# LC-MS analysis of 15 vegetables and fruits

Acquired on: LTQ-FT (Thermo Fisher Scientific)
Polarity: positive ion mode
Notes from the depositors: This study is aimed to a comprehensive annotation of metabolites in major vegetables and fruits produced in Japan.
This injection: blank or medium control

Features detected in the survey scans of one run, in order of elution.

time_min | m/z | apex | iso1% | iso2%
84.75 | 644.591 | 4.8e3 | - | -
84.75 | 323.240 | 4.7e3 | 24 | -
84.75 | 441.877 | 4.5e3 | - | -
84.75 | 736.444 | 4.5e3 | - | -
84.75 | 409.145 | 3.5e3 | - | -
84.79 | 1380.805 | 3.8e3 | - | -
84.83 | 581.419 | 7.0e3 | - | -
84.83 | 649.817 | 6.3e3 | - | -
84.83 | 690.429 | 5.3e3 | - | -
84.83 | 736.456 | 4.4e3 | - | -
84.83 | 283.263 | 3.5e3 | - | -
84.83 | 399.254 | 3.2e3 | - | -
84.87 | 526.049 | 6.8e3 | - | -
84.87 | 552.350 | 6.2e3 | - | -
84.87 | 480.307 | 4.9e3 | - | -
84.87 | 441.883 | 3.3e3 | - | -
84.90 | 581.426 | 5.5e3 | - | -
84.90 | 323.240 | 4.7e3 | - | -
84.90 | 325.256 | 3.9e3 | - | -
84.94 | 526.078 | 6.7e3 | - | -
84.94 | 329.287 | 4.2e3 | - | -
84.94 | 297.242 | 4.1e3 | - | -
84.98 | 391.284 | 6.6e3 | - | -
84.98 | 342.254 | 5.8e3 | - | -
84.98 | 357.245 | 3.4e3 | - | -
85.01 | 581.435 | 7.6e3 | - | -
85.01 | 613.736 | 7.2e3 | - | -
85.01 | 526.062 | 7.0e3 | - | -
85.01 | 649.837 | 6.1e3 | - | -
85.01 | 552.364 | 5.6e3 | - | -
85.01 | 690.452 | 5.4e3 | - | -
85.01 | 480.315 | 4.9e3 | - | -
85.01 | 736.472 | 4.2e3 | - | -
85.01 | 441.894 | 3.5e3 | - | -
85.01 | 502.150 | 3.4e3 | - | -
85.01 | 409.161 | 3.4e3 | - | -
85.05 | 1104.689 | 3.8e3 | - | -
85.05 | 471.246 | 3.4e3 | - | -
85.05 | 789.074 | 3.3e3 | - | -
85.12 | 526.069 | 6.5e3 | - | -
85.12 | 649.846 | 6.2e3 | - | -
85.12 | 249.206 | 4.9e3 | - | -
85.12 | 394.298 | 4.4e3 | - | -
85.12 | 480.325 | 4.2e3 | - | -
85.12 | 409.167 | 3.2e3 | - | -
85.16 | 581.425 | 7.0e3 | - | -
85.16 | 613.723 | 6.5e3 | - | -
85.16 | 526.056 | 5.8e3 | - | -
85.16 | 480.309 | 4.6e3 | - | -
85.16 | 849.757 | 3.4e3 | - | -
85.20 | 649.822 | 6.6e3 | - | -
85.24 | 690.429 | 5.3e3 | - | -
85.24 | 667.607 | 5.0e3 | - | -
85.31 | 325.256 | 3.6e3 | - | -
85.35 | 359.261 | 7.9e3 | - | -
85.35 | 613.743 | 6.4e3 | - | -
85.35 | 649.844 | 5.5e3 | - | -
85.35 | 552.376 | 5.0e3 | - | -
85.35 | 736.485 | 3.9e3 | - | -
85.35 | 354.319 | 3.6e3 | - | -
85.39 | 552.365 | 6.5e3 | - | -
85.39 | 526.062 | 6.2e3 | - | -
85.39 | 480.319 | 5.2e3 | - | -
85.42 | 649.833 | 5.9e3 | - | -
85.42 | 552.355 | 4.7e3 | - | -
85.42 | 254.089 | 3.2e3 | - | -
85.46 | 323.240 | 6.7e3 | - | -
85.46 | 342.254 | 5.6e3 | - | -
85.46 | 198.185 | 4.1e3 | - | -
85.46 | 354.318 | 3.9e3 | - | -
85.46 | 399.254 | 3.3e3 | - | -
85.50 | 381.243 | 7.7e3 | - | -
85.50 | 390.303 | 4.2e3 | - | -
85.53 | 613.710 | 7.0e3 | - | -
85.53 | 649.808 | 6.2e3 | - | -
85.53 | 690.428 | 5.8e3 | - | -
85.53 | 373.240 | 3.7e3 | - | -
85.53 | 409.149 | 3.3e3 | - | -
85.57 | 581.407 | 4.9e3 | - | -
85.57 | 644.591 | 4.6e3 | - | -
85.57 | 745.536 | 4.4e3 | - | -
85.57 | 1104.646 | 3.9e3 | - | -
85.61 | 345.282 | 7.9e3 | - | -
85.61 | 372.274 | 7.8e3 | - | -
85.61 | 526.030 | 4.5e3 | - | -
85.61 | 613.700 | 4.4e3 | - | -
85.61 | 480.290 | 4.0e3 | - | -
85.61 | 649.794 | 4.0e3 | - | -
85.61 | 690.403 | 3.3e3 | - | -
85.65 | 552.337 | 7.1e3 | - | -
85.65 | 526.037 | 7.0e3 | - | -
85.65 | 690.418 | 5.2e3 | - | -
85.65 | 297.242 | 4.9e3 | - | -
85.65 | 736.445 | 4.5e3 | - | -
85.65 | 409.143 | 3.9e3 | - | -
85.72 | 502.139 | 4.0e3 | - | -
85.76 | 613.723 | 7.5e3 | - | -
85.76 | 376.288 | 7.5e3 | - | -
85.76 | 649.819 | 6.9e3 | - | -
85.76 | 325.256 | 5.2e3 | 21 | -
85.76 | 480.304 | 4.7e3 | - | -
85.76 | 736.457 | 4.6e3 | - | -
85.76 | 1380.830 | 4.1e3 | - | -
85.80 | 391.284 | 5.4e3 | - | -
85.83 | 297.242 | 5.2e3 | - | -
85.83 | 1104.677 | 3.8e3 | - | -
85.87 | 690.438 | 6.1e3 | - | -
85.87 | 649.826 | 6.0e3 | - | -
85.87 | 526.060 | 5.8e3 | - | -
85.87 | 480.316 | 4.1e3 | - | -
85.87 | 329.287 | 4.1e3 | - | -
85.87 | 408.277 | 3.8e3 | - | -
85.91 | 581.424 | 8.1e3 | - | -
85.91 | 359.261 | 8.0e3 | - | -
85.91 | 526.052 | 7.5e3 | - | -
85.91 | 552.355 | 6.5e3 | - | -
85.91 | 323.240 | 5.8e3 | - | -
85.91 | 736.469 | 4.4e3 | - | -
85.91 | 441.885 | 4.0e3 | - | -
85.91 | 409.154 | 3.8e3 | - | -
85.91 | 380.935 | 3.3e3 | - | -
85.95 | 394.298 | 6.0e3 | - | -
86.06 | 690.418 | 5.2e3 | - | -
86.06 | 390.303 | 4.0e3 | - | -
86.06 | 1380.800 | 4.0e3 | - | -
86.06 | 329.287 | 3.7e3 | 32 | -
86.09 | 581.396 | 7.1e3 | - | -
86.09 | 526.027 | 6.6e3 | - | -
86.09 | 649.793 | 6.1e3 | - | -
86.09 | 552.328 | 5.8e3 | - | -
86.09 | 690.405 | 5.7e3 | - | -
86.09 | 480.288 | 4.5e3 | - | -
86.13 | 581.405 | 7.4e3 | - | -
86.17 | 512.273 | 5.6e3 | - | -
86.17 | 249.206 | 5.0e3 | - | -
86.17 | 736.461 | 4.6e3 | - | -
86.21 | 613.707 | 6.8e3 | - | -
86.21 | 357.245 | 3.5e3 | - | -
86.24 | 325.256 | 3.3e3 | - | -
86.28 | 390.303 | 3.8e3 | - | -
86.28 | 315.195 | 3.2e3 | - | -
86.32 | 297.242 | 5.1e3 | - | -
86.32 | 441.871 | 3.2e3 | - | -
86.35 | 613.714 | 6.9e3 | - | -
86.35 | 552.344 | 4.4e3 | - | -
86.39 | 441.889 | 3.5e3 | - | -
86.43 | 376.288 | 6.6e3 | - | -
86.43 | 480.301 | 4.9e3 | - | -
86.43 | 644.591 | 4.6e3 | - | -
86.47 | 325.255 | 3.4e3 | - | -
86.50 | 667.607 | 6.1e3 | - | -
86.54 | 581.416 | 6.9e3 | - | -
86.54 | 649.813 | 6.0e3 | - | -
86.54 | 736.468 | 3.9e3 | - | -
86.58 | 526.044 | 6.8e3 | - | -
86.58 | 329.287 | 4.3e3 | - | -
86.62 | 376.288 | 7.4e3 | - | -
86.62 | 297.242 | 5.1e3 | - | -
86.62 | 644.591 | 4.9e3 | - | -
86.62 | 512.273 | 4.9e3 | - | -
86.65 | 613.760 | 4.8e3 | - | -
86.65 | 372.274 | 4.2e3 | - | -
86.65 | 552.386 | 4.2e3 | - | -
86.65 | 390.303 | 3.9e3 | - | -
86.65 | 281.247 | 3.2e3 | - | -
86.69 | 325.256 | 3.7e3 | - | -
86.69 | 198.185 | 3.7e3 | - | -
86.69 | 1104.688 | 3.5e3 | - | -
86.77 | 381.243 | 6.7e3 | - | -
86.80 | 502.151 | 3.4e3 | - | -
86.84 | 526.077 | 4.7e3 | - | -
86.84 | 736.495 | 3.4e3 | - | -
86.84 | 254.089 | 3.4e3 | - | -
86.84 | 526.088 | 3.2e3 | - | -
86.88 | 441.893 | 4.3e3 | - | -
86.92 | 359.261 | 7.2e3 | - | -
86.92 | 391.284 | 6.9e3 | - | -
86.92 | 667.606 | 5.8e3 | - | -
86.92 | 1380.857 | 4.1e3 | - | -
86.92 | 1104.705 | 3.7e3 | - | -
86.92 | 789.080 | 3.3e3 | - | -
86.92 | 502.157 | 3.2e3 | - | -
86.95 | 526.070 | 6.4e3 | - | -
86.95 | 581.444 | 6.4e3 | - | -
86.95 | 649.848 | 5.2e3 | - | -
86.95 | 690.463 | 5.1e3 | - | -
86.95 | 480.326 | 4.7e3 | - | -
86.95 | 390.303 | 3.6e3 | - | -
86.95 | 441.900 | 3.3e3 | - | -
86.99 | 502.162 | 3.5e3 | - | -
87.03 | 581.434 | 7.2e3 | - | -
87.03 | 649.836 | 5.7e3 | - | -
87.03 | 480.319 | 5.0e3 | - | -
87.03 | 373.240 | 3.3e3 | - | -
87.07 | 526.059 | 7.4e3 | - | -
87.07 | 613.733 | 7.2e3 | - | -
87.07 | 376.288 | 7.1e3 | - | -
87.07 | 552.362 | 6.3e3 | - | -
87.07 | 325.256 | 4.6e3 | - | -
87.07 | 338.342 | 3.3e3 | - | -
